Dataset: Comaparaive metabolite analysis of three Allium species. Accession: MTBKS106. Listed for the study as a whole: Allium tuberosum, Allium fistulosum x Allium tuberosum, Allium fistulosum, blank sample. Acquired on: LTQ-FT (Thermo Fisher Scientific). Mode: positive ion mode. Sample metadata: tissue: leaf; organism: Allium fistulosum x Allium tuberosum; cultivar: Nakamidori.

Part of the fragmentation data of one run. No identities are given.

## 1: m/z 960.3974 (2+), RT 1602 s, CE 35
477.376 311
544.101 234
609.534 296
682.304 325
684.487 999
711.571 252
739.279 260
748.399 334
756.576 447
758.006 379
794.741 415
798.359 822
801.898 345
864.068 362
874.697 499
876.285 374
878.962 629
883.735 264
893.404 335
894.289 218
895.803 289
899.726 660
914.301 351
915.884 364
939.213 432
941.597 394
962.438 463
1011.211 563
1151.639 337
1157.932 255
1165.402 347
1175.931 701
1184.593 450
1240.656 305
1286.189 406
1383.261 379

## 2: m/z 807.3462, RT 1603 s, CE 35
595.243 196
613.269 320
627.155 222
645.296 179
684.262 52
775.219 999

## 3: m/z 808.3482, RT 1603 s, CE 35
595.187 208
596.206 138
613.187 330
614.234 216
627.201 236
628.210 113
645.147 218
646.222 106
652.307 50
653.258 40
684.154 55
685.278 45
775.213 999
776.246 700

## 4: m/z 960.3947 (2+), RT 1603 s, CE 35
491.906 95
512.470 71
636.819 71
640.659 194
641.338 72
644.936 107
717.135 903
717.774 286
748.365 80
753.239 95
768.302 90
782.434 108
783.987 97
789.214 90
798.174 999
798.974 159
825.173 91
833.347 106
870.349 151
879.094 933
879.783 110
888.881 70
910.279 176
924.642 177
928.507 250
934.495 109
935.435 319
942.171 179
943.313 101
1029.750 101
1048.954 80
1066.316 170
1086.551 65
1097.532 107
1113.336 163
1129.010 275

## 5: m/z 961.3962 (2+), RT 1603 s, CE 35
624.943 62
645.284 120
646.260 42
717.536 609
782.650 78
789.992 62
798.629 999
863.801 48
870.648 117
879.486 228
943.373 65

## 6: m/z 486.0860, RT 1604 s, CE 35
179.120 108
202.085 95
219.130 999
308.127 83
348.089 263
357.066 546
380.184 114
411.010 92

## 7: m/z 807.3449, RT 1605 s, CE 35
595.171 205
613.203 303
627.223 235
645.120 201
684.280 53
775.218 999

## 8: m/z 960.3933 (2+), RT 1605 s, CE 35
330.026 216
547.216 199
620.215 134
625.089 195
640.840 124
701.335 226
721.208 196
769.299 276
806.163 111
810.155 372
816.047 123
823.054 235
829.958 156
845.365 271
888.840 295
899.275 238
910.654 442
921.195 374
924.508 141
928.313 250
937.225 333
942.545 999
945.763 234
1011.216 185
1024.928 340
1036.613 613
1058.105 369
1062.186 491
1063.591 125
1066.400 645
1076.082 407
1095.043 108
1121.671 258
1138.846 279
1220.602 186
1558.028 170

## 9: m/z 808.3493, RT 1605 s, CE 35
595.197 168
596.294 127
613.188 333
614.297 191
627.129 213
628.138 115
645.153 201
646.271 118
684.154 49
775.211 999
776.234 778

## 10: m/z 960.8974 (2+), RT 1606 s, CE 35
562.776 123
613.125 155
624.979 124
645.192 151
701.381 226
717.218 605
717.907 189
782.123 311
786.117 63
787.062 71
789.544 90
798.283 538
800.939 81
807.288 94
823.008 85
837.441 62
863.217 110
870.302 82
879.304 999
893.560 96
905.670 93
910.472 177
916.207 140
927.645 176
928.786 194
933.308 62
935.040 134
942.155 194
948.225 110
1038.775 86
1040.940 91
1062.414 85
1113.055 65
1115.868 70
1143.344 87
1203.225 141

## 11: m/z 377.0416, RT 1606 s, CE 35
308.008 319
308.980 999

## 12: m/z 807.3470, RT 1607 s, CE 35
595.196 198
613.183 383
627.256 212
645.102 248
652.173 49
684.241 61
774.613 109
775.251 999

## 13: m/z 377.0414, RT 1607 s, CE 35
308.012 321
308.998 999

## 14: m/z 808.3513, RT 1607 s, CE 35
580.177 46
595.215 99
596.222 121
613.192 448
614.295 295
627.244 155
628.276 119
645.139 203
646.122 142
652.138 52
653.284 41
684.173 85
685.287 51
775.216 945
776.257 999

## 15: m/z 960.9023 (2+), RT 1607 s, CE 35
640.680 45
645.114 110
692.241 67
701.201 51
708.231 42
717.316 780
721.936 44
757.431 113
773.110 109
782.449 73
789.104 213
798.311 999
807.088 91
863.268 66
870.173 63
870.792 80
878.978 721
887.376 53
926.150 56
928.606 68
942.167 217
944.488 226
1049.553 48
1050.910 53
1061.719 53
1081.243 130
1098.826 52
1107.390 66
1113.205 76
1141.248 83
1169.704 60
1209.592 54
1243.070 41
1265.627 64
1295.819 42
1773.091 47

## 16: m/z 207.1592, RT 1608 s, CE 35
89.084 214
133.098 524
145.088 326
151.061 999
191.024 264
192.998 72

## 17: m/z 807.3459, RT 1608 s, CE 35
595.299 137
613.252 346
627.163 178
645.125 213
652.181 53
684.132 62
775.203 999

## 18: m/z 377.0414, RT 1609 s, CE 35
307.995 291
308.980 999

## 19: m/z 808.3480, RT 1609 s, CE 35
580.270 48
596.321 89
613.291 134
614.334 314
627.056 55
628.193 97
645.269 106
646.246 125
653.313 69
685.221 52
775.235 350
776.217 999
790.214 43

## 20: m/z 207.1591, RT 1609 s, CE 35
133.098 515
145.134 344
151.098 999
191.053 333
192.968 66

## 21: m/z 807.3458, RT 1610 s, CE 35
595.124 85
613.142 350
627.190 131
645.276 143
652.339 41
757.239 44
775.177 999

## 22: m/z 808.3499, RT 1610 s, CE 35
580.169 157
595.125 116
596.224 122
612.575 48
613.288 322
614.299 343
627.218 169
628.230 117
645.139 169
646.181 223
652.517 63
653.358 57
654.386 41
684.232 63
685.346 46
719.566 40
775.259 811
776.228 999
780.487 115
789.617 88
790.650 41
791.573 74
794.348 44

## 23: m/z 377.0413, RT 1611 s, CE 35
307.979 297
309.073 999

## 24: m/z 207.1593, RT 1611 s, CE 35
89.076 219
133.081 485
145.135 328
151.122 999
191.039 470
192.052 61
193.041 83

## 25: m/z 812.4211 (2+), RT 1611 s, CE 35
666.194 54
667.023 102
680.257 200
680.875 297
681.576 140
722.965 57
723.685 134
737.179 999
737.944 274
738.576 48
788.870 174
789.638 80
793.875 47
794.574 82
802.682 77
1066.545 43
1067.590 44
1165.577 112
1166.603 122
1167.608 48
1223.570 62

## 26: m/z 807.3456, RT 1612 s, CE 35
595.333 75
613.125 283
627.250 133
644.605 43
645.253 239
652.134 50
684.163 47
775.184 999
789.240 69

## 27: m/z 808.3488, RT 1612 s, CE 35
580.282 276
595.261 90
596.256 84
612.516 41
613.339 139
614.284 243
628.342 64
645.148 116
646.242 252
652.317 46
680.501 46
685.200 45
775.257 234
776.339 999
780.396 139
790.071 77
791.200 57
794.549 52

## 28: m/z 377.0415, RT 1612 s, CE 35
308.051 442
308.965 999

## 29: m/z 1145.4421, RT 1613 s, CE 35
513.739 233
531.343 470
541.123 268
645.298 718
666.056 77
687.159 468
792.469 286
800.644 134
830.312 152
862.104 728
887.574 674
915.373 450
954.104 780
959.327 169
979.368 241
1003.321 999
1011.716 561
1013.934 379
1047.757 899
1059.186 490
1068.622 343
1080.237 118
1083.153 619
1086.666 643
1087.622 288
1099.271 407
1101.082 514
1113.160 285

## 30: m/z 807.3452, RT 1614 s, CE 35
492.119 109
595.326 100
612.633 43
613.295 451
627.194 131
645.146 566
652.157 68
684.147 79
775.234 999
789.099 48

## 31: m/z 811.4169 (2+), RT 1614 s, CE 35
308.203 42
456.336 42
666.072 220
680.101 860
681.152 127
722.588 184
723.458 54
727.637 72
736.300 999
737.004 974
737.903 82
788.126 343
789.109 63
793.161 120
794.089 78
801.612 118
994.360 67
1065.454 131
1066.509 68
1164.564 285
1165.537 181
1166.603 63
1221.454 104
1222.459 72

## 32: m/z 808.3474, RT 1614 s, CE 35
492.344 62
493.166 82
522.645 54
580.140 520
613.253 137
614.143 382
628.162 95
645.006 393
646.168 557
680.544 44
683.663 44
685.029 48
758.216 55
760.176 47
775.297 281
776.256 999
780.320 131
790.224 91
791.503 82

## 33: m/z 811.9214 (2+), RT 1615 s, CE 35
666.211 115
667.095 50
680.315 503
681.119 171
722.841 123
723.667 42
728.151 62
736.768 999
737.423 332
738.086 83
788.499 250
793.663 77
802.190 83
1066.454 71
1164.532 75
1165.580 202
1166.630 66
1222.605 73

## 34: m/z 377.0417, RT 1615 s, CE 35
308.024 330
308.958 999

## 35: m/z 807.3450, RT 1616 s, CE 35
492.208 247
523.286 54
524.256 41
594.924 50
613.158 420
627.182 111
645.113 999
684.000 46
775.180 781
789.162 81

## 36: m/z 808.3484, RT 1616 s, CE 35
492.222 178
493.173 151
523.305 44
524.213 59
580.280 209
596.190 50
613.206 303
614.363 336
627.128 68
628.307 54
645.158 717
646.141 999
685.498 61
758.135 50
775.162 393
776.246 660
780.505 41
789.228 46
790.289 99

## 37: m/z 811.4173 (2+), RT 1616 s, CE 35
666.020 144
680.062 572
680.987 115
722.700 116
736.610 999
737.507 235
787.861 86
788.485 68
789.160 53
793.103 72
801.734 49
994.474 45
1065.548 72
1066.471 43
1164.516 174
1165.537 118
1221.594 80
1222.609 45

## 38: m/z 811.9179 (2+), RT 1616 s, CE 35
666.241 97
680.246 416
681.052 152
722.828 102
723.615 53
728.176 48
736.948 999
737.942 109
788.379 145
789.023 87
793.751 80
802.222 75
1066.470 64
1164.523 55
1165.567 180
1166.547 46
1222.621 68

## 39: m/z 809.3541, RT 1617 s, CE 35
492.270 122
493.259 151
523.278 44
524.187 62
580.315 162
581.321 53
613.232 81
614.176 287
615.214 92
645.269 310
646.190 999
647.247 288
680.290 45
686.317 56
776.196 567
777.376 168
780.413 115
781.456 65
790.159 44
791.303 106

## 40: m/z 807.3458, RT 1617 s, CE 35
492.248 142
523.301 50
524.256 73
613.123 316
627.140 42
645.195 999
685.159 50
775.173 389
